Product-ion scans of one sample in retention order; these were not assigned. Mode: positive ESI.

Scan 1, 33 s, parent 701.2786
strong (>30%): 437.194 453.167 701.286
medium (5-30%): 581.246
weak (<5%): 455.163

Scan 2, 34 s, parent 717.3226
strong (>30%): 437.192 453.169
medium (5-30%): 438.199 439.203 717.329

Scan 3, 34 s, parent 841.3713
strong (>30%): 453.168 454.171 455.169
medium (5-30%): 425.136 426.140 427.137

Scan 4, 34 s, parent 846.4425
strong (>30%): 415.211 432.238
medium (5-30%): 119.085 135.080 281.139 846.443
weak (<5%): 295.118 397.202

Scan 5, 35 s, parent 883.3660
strong (>30%): 453.166
medium (5-30%): 437.196 469.163 883.370
weak (<5%): 469.222

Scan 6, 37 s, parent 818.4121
strong (>30%): 415.212 432.239
medium (5-30%): 119.085 281.138 387.181 404.208 818.414

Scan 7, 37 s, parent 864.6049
strong (>30%): 415.212 416.218 417.219 432.236 433.243 434.248 453.164
medium (5-30%): 119.087 298.131 432.193 433.204 437.200 438.204 449.218 450.231 450.275 478.179 804.348

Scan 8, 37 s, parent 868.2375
strong (>30%): 453.167 454.171

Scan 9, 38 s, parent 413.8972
strong (>30%): 119.084 135.083 277.189 301.149
medium (5-30%): 88.114 133.061 133.072 136.082 209.121 263.121 397.050

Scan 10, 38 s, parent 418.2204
strong (>30%): 119.085 120.089 418.220
medium (5-30%): 121.092 135.078 401.210
weak (<5%): 92.061 107.084 109.100 117.073 118.077 133.065 136.079 383.223

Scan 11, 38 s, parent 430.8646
strong (>30%): 133.065 297.133
medium (5-30%): 119.084 151.073 279.123 396.191 413.190 414.201 415.212
weak (<5%): 413.210

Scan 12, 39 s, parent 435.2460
strong (>30%): 418.221
medium (5-30%): 119.085 120.089 121.092 135.078 136.084 435.246
weak (<5%): 137.086 283.145 284.146 417.220

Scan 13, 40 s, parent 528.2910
strong (>30%): 119.086 415.211 528.293
medium (5-30%): 133.084 135.080 281.138 327.207 394.085 468.138 511.390
weak (<5%): 89.061 114.091 195.115 397.204 468.111 493.390 511.369

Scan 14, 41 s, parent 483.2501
strong (>30%): 483.248
medium (5-30%): 69.045 119.085 415.210 466.181
weak (<5%): 133.066 135.079 281.138 332.138 388.190 410.117 423.217 434.154 434.176 465.195 481.703

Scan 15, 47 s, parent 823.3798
strong (>30%): 437.193 823.380
medium (5-30%): 409.173

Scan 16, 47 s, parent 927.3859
strong (>30%): 513.179 867.365 927.379
medium (5-30%): 453.161

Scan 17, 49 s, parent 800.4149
strong (>30%): 369.183 386.208 415.212 432.237 800.413
medium (5-30%): 119.085 281.138 313.120

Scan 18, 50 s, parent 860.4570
strong (>30%): 429.228 446.255 860.456
medium (5-30%): 119.086 415.212 432.238
weak (<5%): 133.102 281.136

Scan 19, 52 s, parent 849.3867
strong (>30%): 416.214 417.216 435.166 437.194 849.385
medium (5-30%): 119.085 415.209 418.218 432.238 433.241 434.245 435.244 453.168

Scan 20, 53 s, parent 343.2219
strong (>30%): 163.075 302.147 343.224
medium (5-30%): 105.034 301.136 327.084
weak (<5%): 287.071 308.270 325.217 326.281

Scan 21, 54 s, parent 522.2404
strong (>30%): 393.084 449.149
medium (5-30%): 337.022 505.219 522.240
weak (<5%): 260.991 385.164 460.182

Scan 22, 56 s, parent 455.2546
strong (>30%): 455.255
medium (5-30%): 59.063

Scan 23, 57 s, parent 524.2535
strong (>30%): 451.165
medium (5-30%): 331.131 387.194 395.102 433.154 507.228 524.257
weak (<5%): 377.091

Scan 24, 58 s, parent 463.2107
strong (>30%): 463.210
medium (5-30%): 59.062 422.174
weak (<5%): 119.085 163.052 301.133 301.156 341.021 365.141 381.102 403.130 418.219 421.172 422.203 422.242 433.179 433.203 445.223

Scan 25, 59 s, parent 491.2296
strong (>30%): 491.232
medium (5-30%): 59.062
weak (<5%): 119.087 120.085 261.113 279.121 280.115 283.095 409.192 414.216 429.170 431.237 431.262 432.218 456.232 456.254 473.368

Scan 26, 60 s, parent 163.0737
strong (>30%): 77.039 105.034 163.075
medium (5-30%): 145.008
weak (<5%): 102.967 145.064

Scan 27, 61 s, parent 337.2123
strong (>30%): 59.063 337.213
medium (5-30%): 133.064 277.148 279.091
weak (<5%): 159.119 187.110

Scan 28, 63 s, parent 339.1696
strong (>30%): 227.045 256.962 283.109
medium (5-30%): 59.062 60.081 98.976 127.060 128.064 129.071 147.082 158.993 159.123 189.125 280.162 304.248 321.246 322.261 322.278

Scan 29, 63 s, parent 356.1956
strong (>30%): 227.046 283.109 339.174
medium (5-30%): 129.070 321.249 339.255
weak (<5%): 88.111 128.061 147.081 189.125 321.275

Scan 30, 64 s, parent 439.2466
strong (>30%): 119.085 261.113 439.248
medium (5-30%): 111.046 133.063 305.171 338.214
weak (<5%): 263.136 379.126 421.216

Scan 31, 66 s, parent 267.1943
strong (>30%): 98.985
medium (5-30%): 80.974 155.046 164.952 211.109
weak (<5%): 107.088 133.065 207.175

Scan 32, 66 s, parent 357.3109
strong (>30%): 59.062 284.112 340.178 357.312
medium (5-30%): 88.113 227.044 228.051 283.113 322.257 339.194 341.088
weak (<5%): 119.087 129.067 130.072 156.093 322.287 339.172 340.236

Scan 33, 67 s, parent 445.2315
strong (>30%): 445.233
medium (5-30%): 59.063 396.194 400.246
weak (<5%): 102.122 119.085 121.063 184.072 202.953 220.963 333.089 346.012 382.213 400.273 410.231 428.200 428.221 428.315

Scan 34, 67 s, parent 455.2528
strong (>30%): 59.063 455.256
weak (<5%): 414.252

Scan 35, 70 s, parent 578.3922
strong (>30%): 184.072 520.340
medium (5-30%): 578.394
weak (<5%): 502.328 566.321

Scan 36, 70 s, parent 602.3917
strong (>30%): 544.340
medium (5-30%): 184.073 602.392
weak (<5%): 526.331

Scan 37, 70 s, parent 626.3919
strong (>30%): 568.341
medium (5-30%): 184.073 550.329 626.394

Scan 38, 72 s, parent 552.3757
strong (>30%): 494.324
medium (5-30%): 184.074 476.316 552.374

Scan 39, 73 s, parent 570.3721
strong (>30%): 184.073 185.077 552.339
medium (5-30%): 104.107 186.077
weak (<5%): 105.111 125.000 568.534

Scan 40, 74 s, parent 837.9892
strong (>30%): 542.323 566.325 590.319 837.986
medium (5-30%): 483.247 507.255 531.247 544.346 591.328
weak (<5%): 520.357 567.326 568.347 591.304

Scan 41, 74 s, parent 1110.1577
strong (>30%): 590.320 1110.147
medium (5-30%): 483.248 507.244 531.255 542.320 543.322 566.325 567.326 591.322 1061.654 1085.662 1086.653 1087.674
weak (<5%): 532.246 568.346 1062.642 1063.650

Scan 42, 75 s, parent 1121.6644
strong (>30%): 1063.675 1121.659
medium (5-30%): 566.324 568.334 590.322 1085.644 1109.633 1109.671 1111.670
weak (<5%): 542.334 544.338 1061.666

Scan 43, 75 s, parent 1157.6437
strong (>30%): 1157.656
medium (5-30%): 590.322
weak (<5%): 531.252

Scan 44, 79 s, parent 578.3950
strong (>30%): 520.339
medium (5-30%): 184.073 502.327 578.393

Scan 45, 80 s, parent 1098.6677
strong (>30%): 1040.667 1098.653
medium (5-30%): 542.324 544.336 566.320 1063.668 1085.657 1086.659 1087.671
weak (<5%): 520.343 521.339 543.320 545.339 567.322 568.339 590.324 1039.672 1061.660

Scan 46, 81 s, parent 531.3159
strong (>30%): 483.248 520.337
medium (5-30%): 104.107 184.072 502.332

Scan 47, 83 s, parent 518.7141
strong (>30%): 313.274 459.246
medium (5-30%): 146.981
weak (<5%): 184.073 335.253 455.185 496.339

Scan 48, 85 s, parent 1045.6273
strong (>30%): 520.340 544.341 1045.636
weak (<5%): 542.321 543.322

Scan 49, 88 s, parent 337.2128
strong (>30%): 59.063 337.214
medium (5-30%): 279.232
weak (<5%): 279.090

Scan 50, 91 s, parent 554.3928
strong (>30%): 496.340
medium (5-30%): 184.073 478.330 554.394

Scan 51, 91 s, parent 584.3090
strong (>30%): 497.342 584.310
medium (5-30%): 184.073 496.341 525.241
weak (<5%): 104.108 421.232 479.334 518.323 524.334

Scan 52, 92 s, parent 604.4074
strong (>30%): 546.357
medium (5-30%): 184.073 604.406
weak (<5%): 528.345

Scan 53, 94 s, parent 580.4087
strong (>30%): 184.073 522.357
weak (<5%): 504.348

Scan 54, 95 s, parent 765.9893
strong (>30%): 518.324
medium (5-30%): 459.249 765.989

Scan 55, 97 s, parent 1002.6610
strong (>30%): 991.672 1002.658
medium (5-30%): 496.338 518.322 992.681

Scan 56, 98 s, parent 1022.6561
strong (>30%): 1022.659
medium (5-30%): 496.340 497.352 518.320 519.328 534.292 1013.652 1014.660
weak (<5%): 407.305 520.328 535.293 535.313 536.302 569.344 991.668 1005.721 1015.668 1017.692

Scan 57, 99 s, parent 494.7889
strong (>30%): 184.072 464.268 477.202 494.791
medium (5-30%): 88.114 104.112 124.998 229.004 230.005 419.251 431.192 432.195 436.175 463.764 477.339 478.337
weak (<5%): 136.932 478.237

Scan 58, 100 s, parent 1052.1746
strong (>30%): 518.324 1052.169
medium (5-30%): 496.341 519.318 544.330 993.689 994.688 1013.666 1014.656 1022.138 1039.665 1039.701 1040.691
weak (<5%): 104.105 459.255 568.339 993.646 1039.633

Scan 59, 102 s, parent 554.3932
strong (>30%): 496.340
medium (5-30%): 184.074 478.331 554.394

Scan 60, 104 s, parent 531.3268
strong (>30%): 459.248 485.267 518.324
medium (5-30%): 104.109 390.310 531.324

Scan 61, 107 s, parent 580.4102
strong (>30%): 522.356
medium (5-30%): 184.074 504.346 580.410

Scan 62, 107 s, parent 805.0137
strong (>30%): 544.338
medium (5-30%): 485.265 805.011

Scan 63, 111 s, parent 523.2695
strong (>30%): 184.073 185.076 505.350
medium (5-30%): 104.107 105.110 124.999 340.293 521.696
weak (<5%): 86.097 258.111 446.275

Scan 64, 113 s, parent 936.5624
strong (>30%): 522.357 936.554
medium (5-30%): 658.224
weak (<5%): 723.443

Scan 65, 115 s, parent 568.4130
strong (>30%): 510.356
medium (5-30%): 184.073 492.344 568.408

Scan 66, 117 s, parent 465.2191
strong (>30%): 235.148 237.163 331.148 465.221
medium (5-30%): 119.085 167.062 197.075 213.054 220.123 223.153 225.064 259.009 281.109 299.125 301.144 313.139 448.240
weak (<5%): 131.085

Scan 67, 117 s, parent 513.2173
strong (>30%): 457.152 513.216
weak (<5%): 184.072

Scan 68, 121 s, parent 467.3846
strong (>30%): 467.387
medium (5-30%): 59.061 432.362
weak (<5%): 189.011 256.234 285.186 389.316 404.364 404.385 414.343 450.383

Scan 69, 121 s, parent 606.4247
strong (>30%): 548.370
medium (5-30%): 184.072 530.360

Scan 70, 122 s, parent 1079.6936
strong (>30%): 531.274 532.277 548.301 549.304 1079.700
medium (5-30%): 397.201 548.367 549.374 589.329 590.333 591.334
weak (<5%): 119.085 398.204 411.181 570.356

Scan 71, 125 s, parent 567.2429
strong (>30%): 567.240
medium (5-30%): 59.062 447.278 526.244
weak (<5%): 102.125 184.070 403.279 465.302 482.260 507.299 507.323 508.247 508.267 509.380

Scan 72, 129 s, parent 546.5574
strong (>30%): 341.306 487.280
medium (5-30%): 146.981
weak (<5%): 184.076

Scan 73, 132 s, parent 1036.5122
strong (>30%): 531.273 548.300 1036.509
medium (5-30%): 397.201
weak (<5%): 411.179 547.270

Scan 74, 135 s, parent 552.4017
strong (>30%): 455.137 496.341 511.195 552.409
medium (5-30%): 184.071 295.195 296.197 535.288

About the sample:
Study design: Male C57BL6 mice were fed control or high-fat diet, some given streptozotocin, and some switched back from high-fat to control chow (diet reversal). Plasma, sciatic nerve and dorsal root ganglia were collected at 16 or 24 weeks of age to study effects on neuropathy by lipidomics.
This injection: run type: pooled QC
Dataset: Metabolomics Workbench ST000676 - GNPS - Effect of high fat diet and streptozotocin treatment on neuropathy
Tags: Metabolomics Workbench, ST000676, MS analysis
